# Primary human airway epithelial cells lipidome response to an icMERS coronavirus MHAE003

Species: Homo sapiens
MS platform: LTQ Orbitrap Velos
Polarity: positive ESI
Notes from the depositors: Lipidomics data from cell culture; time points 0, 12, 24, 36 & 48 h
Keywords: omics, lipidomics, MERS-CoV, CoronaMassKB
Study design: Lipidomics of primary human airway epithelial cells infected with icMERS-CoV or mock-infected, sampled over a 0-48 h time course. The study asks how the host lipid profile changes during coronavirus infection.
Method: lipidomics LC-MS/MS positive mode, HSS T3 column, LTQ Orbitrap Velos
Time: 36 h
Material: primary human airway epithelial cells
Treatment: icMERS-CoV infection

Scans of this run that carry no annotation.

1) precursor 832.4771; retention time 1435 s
195.114=0.59 / 196.185=1.00 / 221.261=0.18 / 281.203=0.18 / 341.121=0.15 / 355.202=0.60 / 503.145=0.22 / 513.383=0.16 / 647.750=0.18 / 659.440=0.36 / 783.310=0.19 / 791.655=0.13 / 814.217=0.18 / 814.955=0.41

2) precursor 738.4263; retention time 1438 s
637.533=0.41 / 638.535=0.35 / 639.549=1.00 / 659.635=0.07 / 660.923=0.06 / 666.817=0.04 / 680.661=0.14 / 687.557=0.05 / 689.833=0.07 / 702.907=0.05 / 703.719=0.06 / 719.952=0.06 / 720.722=0.20 / 721.696=0.16

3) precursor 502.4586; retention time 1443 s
140.160=1.00 / 251.258=0.61 / 252.197=0.09 / 391.913=0.29 / 484.803=0.15 / 485.653=0.42 / 494.336=0.07

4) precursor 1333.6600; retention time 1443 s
277.855=0.59 / 398.670=0.60 / 697.308=0.62 / 874.077=0.94 / 941.760=0.76 / 1029.979=0.64 / 1041.903=1.00 / 1105.399=0.91 / 1160.954=0.61 / 1221.172=0.64 / 1235.615=0.58 / 1236.709=0.87 / 1314.380=0.64 / 1316.381=1.00

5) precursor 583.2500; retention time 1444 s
147.117=0.09 / 239.047=0.07 / 337.024=0.36 / 338.028=0.26 / 393.087=0.36 / 394.090=0.44 / 395.092=0.09 / 469.117=0.09 / 470.122=0.23 / 471.124=0.06 / 525.181=0.15 / 526.184=1.00 / 527.187=0.24 / 583.250=0.32

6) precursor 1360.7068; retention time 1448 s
305.843=0.63 / 538.097=0.59 / 724.327=0.40 / 769.936=0.57 / 893.547=0.42 / 1023.079=0.44 / 1081.635=0.60 / 1139.883=0.95 / 1177.233=0.50 / 1212.992=0.49 / 1254.029=0.48 / 1290.247=0.99 / 1305.981=0.45 / 1327.606=1.00

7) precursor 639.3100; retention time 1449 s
337.024=0.03 / 338.028=0.03 / 393.087=0.03 / 394.090=0.08 / 395.092=0.06 / 470.120=0.02 / 471.124=0.03 / 526.184=0.14 / 527.186=0.29 / 582.246=0.20 / 583.249=1.00 / 639.312=0.17

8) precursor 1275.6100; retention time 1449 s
337.232=0.03 / 469.323=0.03 / 470.361=0.03 / 525.341=0.20 / 526.436=0.21 / 527.443=0.08 / 581.515=0.28 / 582.560=0.43 / 583.474=0.22 / 637.512=0.70 / 638.516=1.00 / 639.560=0.63 / 1117.893=0.02 / 1213.828=0.04

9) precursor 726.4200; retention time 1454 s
610.607=0.63 / 611.693=0.38 / 627.813=0.38 / 628.827=0.50 / 637.557=0.59 / 639.640=0.23 / 666.681=0.31 / 667.741=0.32 / 677.779=1.00 / 692.760=0.59 / 694.798=0.35 / 699.531=0.64 / 708.785=0.63 / 709.822=0.38

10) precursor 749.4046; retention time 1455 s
431.203=0.15 / 594.624=1.00 / 637.589=0.24 / 638.770=0.26 / 651.818=0.34 / 659.516=0.20 / 689.684=0.22 / 690.740=0.21 / 706.828=0.21 / 720.402=0.25 / 726.539=0.14 / 729.107=0.14 / 731.820=0.40 / 740.644=0.18

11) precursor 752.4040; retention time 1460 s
171.214=0.16 / 309.373=0.19 / 611.674=0.21 / 630.064=0.23 / 653.494=0.31 / 654.809=0.19 / 655.921=0.17 / 692.529=0.18 / 693.776=0.28 / 709.865=0.16 / 733.919=0.24 / 734.646=0.61 / 735.693=1.00 / 744.242=0.83

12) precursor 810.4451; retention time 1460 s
91.085=0.06 / 120.966=0.17 / 133.087=0.07 / 146.982=0.12 / 184.073=0.54 / 203.898=0.05 / 207.998=1.00 / 310.288=0.05 / 525.161=0.10 / 603.533=0.24 / 625.510=0.14 / 659.268=0.09 / 660.289=0.07 / 690.084=0.05

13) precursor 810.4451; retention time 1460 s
184.166=0.20 / 208.060=0.36 / 603.866=0.29 / 625.798=0.53 / 627.864=0.20 / 660.508=0.27 / 723.183=0.21 / 723.842=0.29 / 725.704=0.18 / 751.806=1.00 / 752.852=0.33 / 765.501=0.21 / 792.995=0.70 / 793.862=1.00

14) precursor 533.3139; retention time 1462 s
160.878=0.09 / 182.190=0.19 / 215.833=0.09 / 219.866=0.10 / 265.174=0.12 / 368.874=0.10 / 377.301=0.17 / 378.306=0.33 / 392.326=0.23 / 419.298=0.26 / 420.305=1.00 / 420.382=0.20 / 421.309=0.26 / 525.170=0.10

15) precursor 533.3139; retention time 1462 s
378.458=0.07 / 392.482=0.21 / 393.322=0.04 / 419.420=0.28 / 420.442=1.00 / 421.499=0.26 / 475.393=0.04 / 477.485=0.04 / 497.583=0.04 / 514.626=0.08 / 515.494=0.37 / 516.465=0.06 / 517.539=0.09 / 525.004=0.07

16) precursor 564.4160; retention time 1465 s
424.487=0.02 / 480.546=1.00 / 481.669=0.03 / 508.542=0.43 / 546.594=0.04 / 547.504=0.02

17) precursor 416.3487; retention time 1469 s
109.112=0.07 / 229.220=0.08 / 274.150=0.11 / 287.286=0.07 / 290.688=0.08 / 329.283=0.10 / 353.394=0.20 / 359.366=0.19 / 360.422=0.21 / 370.664=0.30 / 371.460=0.25 / 379.913=0.06 / 399.441=1.00 / 400.321=0.06

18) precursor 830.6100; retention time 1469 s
90.063=0.03 / 133.086=0.21 / 134.089=0.05 / 177.112=0.04 / 184.073=0.03 / 283.264=0.02 / 309.279=0.99 / 310.282=1.00 / 311.285=0.48

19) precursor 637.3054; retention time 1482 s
337.024=0.06 / 393.086=0.16 / 469.117=0.04 / 525.180=0.38 / 581.242=1.00 / 637.304=0.17

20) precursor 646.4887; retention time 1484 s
422.414=0.03 / 475.568=0.12 / 487.543=0.02 / 492.494=0.07 / 518.544=0.02 / 534.511=1.00 / 535.205=0.05 / 541.602=0.13 / 574.609=0.04 / 599.669=0.21 / 628.690=0.03 / 631.635=0.24

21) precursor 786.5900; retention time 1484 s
117.055=0.02 / 133.086=0.12 / 134.089=0.03 / 184.073=1.00 / 283.263=0.11 / 309.279=0.54 / 310.282=0.59 / 311.286=0.31

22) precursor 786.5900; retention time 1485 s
184.136=0.04 / 311.389=0.11 / 767.860=0.05 / 768.826=0.59 / 769.804=1.00

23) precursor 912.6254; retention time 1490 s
227.269=1.00 / 227.922=0.10 / 303.333=0.04 / 340.129=0.05 / 431.509=0.04 / 475.518=0.04 / 538.310=0.82 / 539.301=0.04 / 556.243=0.09 / 825.845=0.05 / 827.175=0.04 / 828.151=0.04 / 895.139=0.18 / 895.884=1.00

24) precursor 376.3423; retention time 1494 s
85.122=0.08 / 95.089=0.06 / 97.124=0.03 / 109.114=0.02 / 113.070=0.30 / 131.047=1.00 / 293.324=0.04 / 331.352=0.04 / 341.424=0.03 / 358.382=0.19 / 359.408=0.06

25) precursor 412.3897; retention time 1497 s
269.311=0.09 / 291.243=0.08 / 299.341=0.08 / 301.306=0.09 / 313.340=0.10 / 350.428=0.27 / 353.346=0.21 / 355.386=0.13 / 357.427=0.37 / 367.418=0.43 / 377.417=0.16 / 394.456=0.13 / 395.406=1.00 / 396.421=0.17

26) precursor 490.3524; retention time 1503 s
347.367=0.16 / 405.412=0.03 / 417.426=0.04 / 434.506=0.03 / 455.538=0.03 / 471.675=0.04 / 473.531=1.00

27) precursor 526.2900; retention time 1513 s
104.107=0.05 / 167.980=0.29 / 184.073=0.10 / 185.077=0.03 / 185.990=0.03 / 465.236=1.00 / 483.246=0.04 / 526.288=0.57

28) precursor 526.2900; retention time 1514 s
168.010=0.03 / 465.384=1.00 / 465.987=0.04 / 507.550=0.07 / 508.584=0.10 / 509.500=0.04

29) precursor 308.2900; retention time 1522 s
133.177=0.32 / 136.034=0.18 / 138.162=0.63 / 139.105=0.23 / 178.150=1.00 / 179.160=0.18 / 207.238=0.17 / 209.008=0.43 / 218.221=0.16 / 289.326=0.19

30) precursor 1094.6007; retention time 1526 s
341.276=0.10 / 493.385=0.39 / 569.472=0.06 / 625.577=0.48 / 777.592=1.00 / 909.719=0.47 / 1009.768=0.02 / 1021.351=0.03 / 1031.734=0.04 / 1062.821=0.02 / 1077.836=0.04

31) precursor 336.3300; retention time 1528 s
135.120=0.09 / 142.141=0.15 / 170.199=0.15 / 181.156=0.06 / 235.267=0.25 / 320.100=1.00

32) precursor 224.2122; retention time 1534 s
124.141=1.00 / 139.994=0.03 / 150.183=0.03 / 153.199=0.10 / 164.169=0.15 / 165.186=0.10 / 189.126=0.02 / 207.262=0.12 / 208.133=0.04

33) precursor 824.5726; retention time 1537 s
199.176=0.02 / 227.284=1.00 / 228.026=0.13 / 431.420=0.04 / 475.428=0.02 / 487.497=0.06 / 531.588=0.03 / 765.764=0.03 / 806.526=0.06 / 807.743=0.56

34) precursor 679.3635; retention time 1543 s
184.141=1.00 / 185.067=0.07 / 423.419=0.05 / 491.560=0.04 / 505.603=0.07 / 567.561=0.15 / 619.421=0.08 / 621.567=0.20 / 622.514=0.05 / 623.640=0.05 / 647.679=0.06 / 660.703=0.10 / 661.675=0.27 / 662.667=0.17

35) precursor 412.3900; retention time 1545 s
93.070=0.46 / 95.086=0.92 / 97.101=0.41 / 106.909=0.51 / 109.102=0.64 / 123.117=0.61 / 128.070=0.62 / 218.022=0.51 / 300.203=0.42 / 324.325=0.98 / 354.371=0.52 / 356.260=0.66 / 365.323=0.76 / 394.366=1.00

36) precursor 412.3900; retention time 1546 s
217.148=0.12 / 218.086=0.10 / 300.319=0.07 / 338.366=0.07 / 349.237=0.11 / 353.438=0.07 / 354.336=0.16 / 355.431=0.07 / 356.439=0.18 / 365.438=0.10 / 367.423=0.30 / 371.381=0.21 / 394.458=1.00 / 395.432=0.64

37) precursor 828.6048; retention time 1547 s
171.187=0.16 / 215.238=0.03 / 227.231=1.00 / 228.155=0.02 / 271.335=0.04 / 303.290=0.03 / 475.574=0.08 / 643.815=0.04 / 741.656=0.11 / 769.708=0.03 / 770.698=0.02 / 794.733=0.02 / 810.712=0.11 / 811.773=0.20

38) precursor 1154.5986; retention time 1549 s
661.540=0.32 / 778.866=0.28 / 867.873=0.42 / 876.110=0.59 / 876.977=0.75 / 1067.728=1.00 / 1069.838=0.70 / 1094.103=0.34 / 1097.118=0.31 / 1110.779=0.41 / 1125.053=0.36 / 1136.261=0.50 / 1137.179=0.78 / 1137.872=0.68

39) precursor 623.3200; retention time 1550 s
565.499=0.14 / 566.472=1.00 / 567.439=0.45

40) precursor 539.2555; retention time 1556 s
107.049=0.43 / 117.070=0.04 / 121.065=0.03 / 131.049=0.05 / 131.086=0.12 / 133.065=0.04 / 144.057=0.03 / 145.065=0.04 / 147.080=0.02 / 159.080=1.00 / 175.015=0.25 / 231.078=0.11 / 283.263=0.23 / 284.267=0.11

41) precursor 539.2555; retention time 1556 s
131.052=0.03 / 159.082=0.32 / 175.061=0.13 / 231.125=0.29 / 253.194=0.16 / 283.346=0.11 / 287.199=0.03 / 482.461=0.02 / 483.338=1.00 / 484.219=0.02 / 506.290=0.02 / 520.696=0.05 / 521.584=0.68 / 522.540=0.46

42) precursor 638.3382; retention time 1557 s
369.443=0.02 / 526.464=0.03 / 539.455=0.09 / 553.477=0.02 / 578.758=0.02 / 580.780=0.09 / 581.545=0.10 / 582.493=1.00 / 583.332=0.03 / 593.705=0.02 / 620.512=0.08 / 621.566=0.04

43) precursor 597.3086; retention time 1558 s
341.405=0.33 / 499.542=0.14 / 533.729=0.17 / 534.591=0.17 / 537.046=0.32 / 537.780=0.20 / 539.462=0.36 / 540.371=0.32 / 541.484=0.61 / 551.691=0.19 / 552.665=0.17 / 578.746=0.52 / 579.581=1.00 / 580.661=0.25

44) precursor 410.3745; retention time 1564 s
140.125=0.03 / 217.088=0.13 / 288.343=0.03 / 322.393=0.03 / 336.415=0.04 / 350.330=0.06 / 351.403=0.04 / 352.412=0.11 / 364.384=0.05 / 365.417=0.08 / 369.306=0.05 / 374.442=0.10 / 378.415=0.06 / 392.461=1.00

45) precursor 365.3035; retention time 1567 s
97.084=0.23 / 123.060=0.10 / 149.151=0.02 / 203.176=0.03 / 223.281=0.02 / 237.249=0.04 / 243.244=0.07 / 281.309=0.04 / 307.372=0.16 / 309.305=0.06 / 321.242=0.05 / 329.409=0.12 / 347.430=1.00 / 348.423=0.16

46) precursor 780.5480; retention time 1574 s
171.180=0.63 / 359.335=0.03 / 431.423=0.07 / 475.535=0.02 / 487.518=0.11 / 531.538=0.06 / 597.795=0.06 / 682.835=0.02 / 695.692=0.03 / 720.799=0.04 / 721.759=0.33 / 762.000=0.04 / 762.936=0.18 / 763.758=1.00

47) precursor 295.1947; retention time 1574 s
113.086=0.05 / 149.083=0.04 / 151.159=0.14 / 169.199=0.05 / 181.197=0.12 / 193.247=0.06 / 211.254=0.09 / 236.190=0.03 / 239.276=0.07 / 240.254=0.02 / 277.349=1.00 / 279.176=0.03

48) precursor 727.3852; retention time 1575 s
102.092=0.04 / 146.982=0.26 / 184.073=0.08 / 310.285=0.04 / 369.180=0.04 / 521.418=0.04 / 543.401=1.00 / 543.493=0.07 / 544.405=0.43 / 606.554=0.08 / 613.269=0.13 / 667.394=0.11 / 668.405=0.06 / 669.330=0.13

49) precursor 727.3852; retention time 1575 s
471.333=0.05 / 543.607=0.12 / 544.678=0.05 / 576.064=0.03 / 619.530=0.03 / 628.814=0.16 / 629.767=0.06 / 667.627=1.00 / 668.694=0.51 / 669.565=0.65 / 683.788=0.04 / 691.607=0.03 / 708.628=0.05 / 709.688=0.16

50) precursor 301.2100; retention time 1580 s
87.119=0.26 / 140.156=0.36 / 142.172=0.27 / 159.138=0.17 / 181.187=0.32 / 194.768=0.19 / 200.248=0.16 / 217.965=0.54 / 259.300=1.00 / 282.343=0.81

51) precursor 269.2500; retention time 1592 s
111.108=0.08 / 127.163=0.14 / 153.185=0.08 / 169.140=0.06 / 177.190=0.23 / 185.075=0.25 / 193.241=0.10 / 195.206=0.11 / 199.237=0.26 / 213.240=0.16 / 227.286=0.08 / 233.294=1.00 / 233.999=0.10 / 252.090=0.47

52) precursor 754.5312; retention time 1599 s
310.128=0.85 / 397.377=0.11 / 571.722=0.16 / 573.690=0.07 / 614.717=0.05 / 669.496=0.12 / 694.741=0.06 / 695.749=1.00 / 696.782=0.16 / 697.802=0.06 / 706.108=0.07 / 735.929=0.06 / 736.807=0.35 / 737.781=0.55

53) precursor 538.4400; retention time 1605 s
149.045=0.05 / 281.052=0.02 / 283.048=0.03 / 299.062=0.05 / 300.062=0.02 / 301.059=0.06 / 314.193=0.03 / 351.323=0.02 / 417.035=0.04 / 417.370=0.03 / 426.319=0.14 / 491.442=0.12 / 520.433=0.04 / 538.443=1.00

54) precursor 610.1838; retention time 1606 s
149.045=0.18 / 167.055=0.07 / 221.084=0.27 / 225.043=0.03 / 239.095=0.17 / 281.051=0.13 / 285.010=0.34 / 299.062=0.25 / 344.976=0.07 / 355.070=1.00 / 373.081=0.03 / 400.985=0.11 / 415.037=0.11 / 418.995=0.09

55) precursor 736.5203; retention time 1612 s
228.066=0.07 / 431.531=0.04 / 487.587=0.05 / 651.551=0.02 / 654.726=0.02 / 717.923=0.04 / 718.937=0.13 / 719.750=1.00

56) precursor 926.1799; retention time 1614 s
340.108=0.09 / 524.424=0.02 / 552.281=1.00 / 553.098=0.04 / 570.254=0.12 / 840.672=0.03 / 841.677=0.03 / 866.735=0.03 / 907.777=0.04 / 909.126=0.16

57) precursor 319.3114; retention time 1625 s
135.160=0.40 / 137.181=0.19 / 151.185=1.00 / 165.176=0.22 / 181.217=0.22 / 193.194=0.40 / 209.213=0.13 / 225.278=0.14 / 250.027=0.15 / 261.284=0.17 / 271.247=0.11 / 274.144=0.18 / 281.231=0.24 / 287.358=0.15

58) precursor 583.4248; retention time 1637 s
499.570=0.10 / 519.526=0.17 / 523.571=0.20 / 525.638=0.20 / 526.621=0.20 / 527.446=0.36 / 537.664=0.21 / 538.612=0.13 / 541.595=0.14 / 547.604=0.13 / 548.614=0.09 / 564.868=0.31 / 565.621=1.00 / 566.629=0.52

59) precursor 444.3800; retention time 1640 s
289.324=0.07 / 318.366=0.10 / 331.406=0.09 / 332.310=0.08 / 359.778=0.07 / 360.772=0.11 / 370.436=0.07 / 372.411=0.09 / 381.423=0.30 / 386.465=0.08 / 387.712=0.07 / 425.792=0.12 / 426.484=1.00 / 427.419=0.72

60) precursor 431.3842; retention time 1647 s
163.196=0.07 / 173.196=0.19 / 191.159=0.07 / 198.239=0.05 / 209.222=0.11 / 226.250=0.07 / 228.284=0.17 / 244.197=1.00 / 272.324=0.04 / 312.379=0.07 / 319.058=0.04 / 321.027=0.04 / 386.344=0.05 / 413.445=0.12

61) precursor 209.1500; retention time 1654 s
95.092=0.09 / 111.152=0.04 / 125.161=0.04 / 131.161=0.03 / 133.083=0.03 / 135.137=0.02 / 149.167=0.17 / 151.131=0.03 / 153.124=0.05 / 166.130=0.04 / 173.218=0.71 / 181.230=0.03 / 191.212=1.00 / 192.082=0.18

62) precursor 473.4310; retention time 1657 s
123.164=0.05 / 227.272=0.05 / 237.288=0.06 / 244.282=0.23 / 341.665=0.06 / 347.420=0.11 / 399.403=0.05 / 413.489=0.72 / 416.469=0.09 / 417.403=0.89 / 431.475=0.10 / 438.526=0.06 / 455.485=1.00 / 456.502=0.40

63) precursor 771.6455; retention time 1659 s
489.507=0.16 / 630.802=0.32 / 659.867=0.26 / 662.605=0.14 / 673.721=0.13 / 711.691=0.34 / 713.032=0.21 / 713.751=0.21 / 725.932=0.13 / 728.521=0.18 / 735.698=0.17 / 739.766=0.23 / 753.683=1.00 / 754.724=0.43

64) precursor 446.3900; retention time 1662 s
110.934=0.19 / 127.145=0.20 / 138.135=0.18 / 149.060=0.35 / 176.992=1.00 / 257.901=0.22 / 339.148=0.20 / 345.238=0.41 / 346.243=0.48 / 359.135=0.24 / 360.028=0.50 / 403.310=0.27 / 428.352=0.24

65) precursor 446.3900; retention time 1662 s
177.075=0.06 / 304.200=0.03 / 320.331=0.06 / 346.423=0.19 / 355.415=0.09 / 383.380=0.12 / 390.408=0.19 / 401.283=0.12 / 404.451=0.05 / 415.468=0.05 / 428.526=0.78 / 429.460=0.61 / 430.259=1.00 / 437.347=0.05

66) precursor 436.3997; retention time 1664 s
123.131=0.10 / 179.143=0.12 / 251.239=0.18 / 308.670=0.13 / 314.372=0.32 / 322.377=0.15 / 324.238=0.17 / 349.798=0.12 / 351.032=0.13 / 392.279=0.85 / 392.911=0.10 / 401.430=0.19 / 404.414=0.15 / 419.470=1.00

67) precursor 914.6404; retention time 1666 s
311.381=0.42 / 312.194=0.02 / 571.676=0.02 / 853.761=0.02 / 896.835=0.06 / 897.874=1.00

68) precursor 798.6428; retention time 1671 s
227.250=0.16 / 409.403=0.29 / 591.788=0.14 / 657.865=0.61 / 676.966=0.13 / 725.157=0.16 / 738.739=0.24 / 739.805=0.54 / 740.741=0.60 / 762.851=0.13 / 763.767=0.16 / 766.940=0.14 / 780.792=1.00 / 781.759=0.40

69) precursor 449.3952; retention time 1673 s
225.118=0.20 / 239.233=0.12 / 296.332=0.18 / 333.398=0.12 / 337.391=1.00 / 338.150=0.08 / 389.467=0.26 / 391.459=0.28 / 393.171=0.31 / 403.495=0.17 / 404.486=0.14 / 430.907=0.26 / 432.484=0.22 / 433.289=0.09

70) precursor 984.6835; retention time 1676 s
199.214=0.17 / 227.215=1.00 / 243.225=0.03 / 255.217=0.03 / 331.372=0.04 / 337.375=0.03 / 359.372=0.05 / 381.408=0.03 / 503.530=0.03 / 531.531=0.04 / 719.788=0.03 / 949.900=0.03 / 967.095=0.07 / 967.982=0.39

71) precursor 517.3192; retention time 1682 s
251.264=0.07 / 355.394=0.07 / 377.366=0.31 / 391.427=0.41 / 431.518=0.07 / 432.420=0.07 / 457.520=0.22 / 461.347=0.22 / 471.673=0.06 / 475.650=0.08 / 481.659=0.18 / 485.495=0.11 / 499.685=1.00 / 500.699=0.11

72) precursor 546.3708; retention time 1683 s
459.380=0.52 / 461.428=0.08 / 462.559=0.05 / 486.536=0.10 / 487.487=0.13 / 489.470=0.06 / 500.824=0.07 / 510.544=0.21 / 511.583=0.10 / 514.547=0.08 / 527.747=0.28 / 528.629=0.66 / 529.571=1.00 / 537.742=0.08

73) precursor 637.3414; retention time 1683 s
147.117=0.03 / 165.031=0.48 / 173.036=0.02 / 229.099=0.06 / 239.083=0.05 / 241.062=0.18 / 297.125=0.26 / 353.188=1.00 / 393.087=0.02 / 469.156=0.03 / 525.218=0.25 / 581.280=0.44 / 637.344=0.16

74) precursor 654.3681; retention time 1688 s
195.210=0.10 / 569.438=0.08 / 582.509=0.16 / 583.117=0.04 / 594.701=0.06 / 595.794=0.08 / 596.810=0.07 / 597.562=0.04 / 598.448=0.03 / 619.658=0.03 / 635.867=0.05 / 636.670=0.19 / 637.599=1.00 / 645.544=0.09

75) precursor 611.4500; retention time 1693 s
149.045=0.11 / 199.133=0.13 / 213.148=0.11 / 221.084=0.17 / 222.085=0.10 / 239.095=0.12 / 281.051=0.07 / 285.010=0.10 / 299.062=0.17 / 300.063=0.11 / 309.279=0.26 / 355.070=0.66 / 356.071=1.00 / 416.037=0.11

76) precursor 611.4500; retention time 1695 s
355.260=0.32 / 356.241=0.43 / 357.195=0.04 / 372.265=0.02 / 526.401=0.02 / 553.620=0.04 / 571.387=0.04 / 578.477=0.04 / 579.765=0.05 / 587.345=0.10 / 593.578=0.07 / 594.666=1.00 / 595.704=0.09

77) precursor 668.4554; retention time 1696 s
138.137=0.09 / 210.253=1.00 / 567.704=0.04 / 583.562=0.04 / 594.582=0.23 / 595.660=0.19 / 601.562=0.09 / 609.917=0.04 / 610.906=0.05 / 613.551=0.09 / 623.339=0.06 / 633.631=0.04 / 650.444=0.13 / 651.573=0.08

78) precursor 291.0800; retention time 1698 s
109.078=0.08 / 135.118=0.06 / 151.152=0.12 / 161.117=0.04 / 165.192=0.08 / 169.195=0.04 / 175.159=0.05 / 177.210=0.07 / 189.192=0.08 / 209.143=0.03 / 255.083=0.05 / 263.302=0.07 / 273.322=1.00 / 274.283=0.19

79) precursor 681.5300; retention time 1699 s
117.092=0.03 / 133.086=0.25 / 175.095=0.02 / 177.112=0.08 / 184.073=0.03 / 221.136=0.03 / 227.201=0.02 / 309.279=0.03 / 331.038=0.02 / 376.260=0.05 / 510.370=0.23 / 594.426=1.00 / 681.533=0.18

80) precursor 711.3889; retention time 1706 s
594.655=0.13 / 595.627=1.00 / 596.607=0.32 / 612.949=0.06 / 613.869=0.05 / 626.436=0.08 / 651.833=0.15 / 652.764=0.12 / 653.571=0.93 / 674.877=0.11 / 675.979=0.07 / 693.074=0.11 / 693.789=0.19 / 694.681=0.10

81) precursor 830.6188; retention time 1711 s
355.364=0.02 / 443.534=0.05 / 769.864=0.02 / 812.876=0.11 / 813.832=1.00

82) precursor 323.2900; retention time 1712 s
109.148=0.34 / 121.139=0.08 / 137.133=0.51 / 141.065=0.26 / 153.196=0.09 / 155.126=0.31 / 165.176=0.62 / 167.213=0.11 / 177.229=0.10 / 179.202=0.58 / 183.202=1.00 / 211.253=0.95 / 295.353=0.07 / 306.352=0.25

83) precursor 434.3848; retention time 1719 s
109.127=0.04 / 123.123=0.05 / 149.170=0.03 / 321.207=0.06 / 323.103=0.15 / 325.083=0.09 / 336.364=0.04 / 371.363=0.07 / 374.202=0.05 / 376.459=0.07 / 378.327=0.07 / 389.372=0.03 / 416.489=0.81 / 417.474=1.00

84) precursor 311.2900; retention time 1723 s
109.133=0.36 / 127.161=0.12 / 135.162=0.22 / 138.177=0.13 / 143.163=1.00 / 169.215=0.13 / 199.226=0.23 / 213.230=0.27 / 255.158=0.39 / 281.709=0.17

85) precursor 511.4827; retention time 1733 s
385.472=0.13 / 427.511=0.34 / 437.530=0.12 / 450.490=0.13 / 451.466=0.24 / 453.504=0.42 / 455.530=0.14 / 466.519=0.21 / 476.732=0.15 / 479.690=0.14 / 483.689=0.10 / 493.532=1.00 / 494.532=0.50 / 503.336=0.14

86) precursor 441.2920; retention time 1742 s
385.229=1.00 / 441.292=0.60

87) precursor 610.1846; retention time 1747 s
149.045=0.15 / 167.055=0.06 / 221.084=0.25 / 225.043=0.03 / 239.095=0.16 / 281.051=0.11 / 285.010=0.27 / 297.279=0.04 / 299.062=0.22 / 344.976=0.05 / 355.070=1.00 / 400.984=0.10 / 415.036=0.10 / 418.995=0.09

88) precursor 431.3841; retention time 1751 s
163.206=0.09 / 173.154=0.19 / 181.179=0.08 / 193.186=0.06 / 198.215=0.09 / 209.161=0.09 / 226.198=0.07 / 227.200=0.14 / 228.251=0.49 / 244.181=1.00 / 321.014=0.08 / 343.126=0.06 / 375.405=0.06 / 413.420=0.15

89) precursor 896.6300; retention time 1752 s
359.428=0.11 / 459.452=0.10 / 469.471=0.04 / 487.547=0.13 / 503.550=0.08 / 531.541=0.13 / 689.981=0.04 / 697.853=0.04 / 711.933=0.08 / 809.987=0.06 / 811.739=0.07 / 837.798=0.08 / 879.047=0.19 / 879.884=1.00

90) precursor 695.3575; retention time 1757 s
563.636=0.19 / 571.794=0.43 / 594.699=0.28 / 597.735=0.91 / 621.656=0.20 / 634.869=0.24 / 635.723=0.56 / 638.599=0.29 / 639.592=0.96 / 649.660=0.18 / 659.735=0.20 / 676.689=0.49 / 677.685=1.00 / 678.688=0.26

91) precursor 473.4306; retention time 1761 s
237.276=0.16 / 347.384=0.09 / 361.316=0.11 / 389.379=0.14 / 410.688=0.09 / 413.453=0.15 / 415.403=0.12 / 417.343=0.83 / 427.457=0.11 / 430.460=0.09 / 431.321=0.14 / 454.653=0.10 / 455.525=1.00 / 456.440=0.62
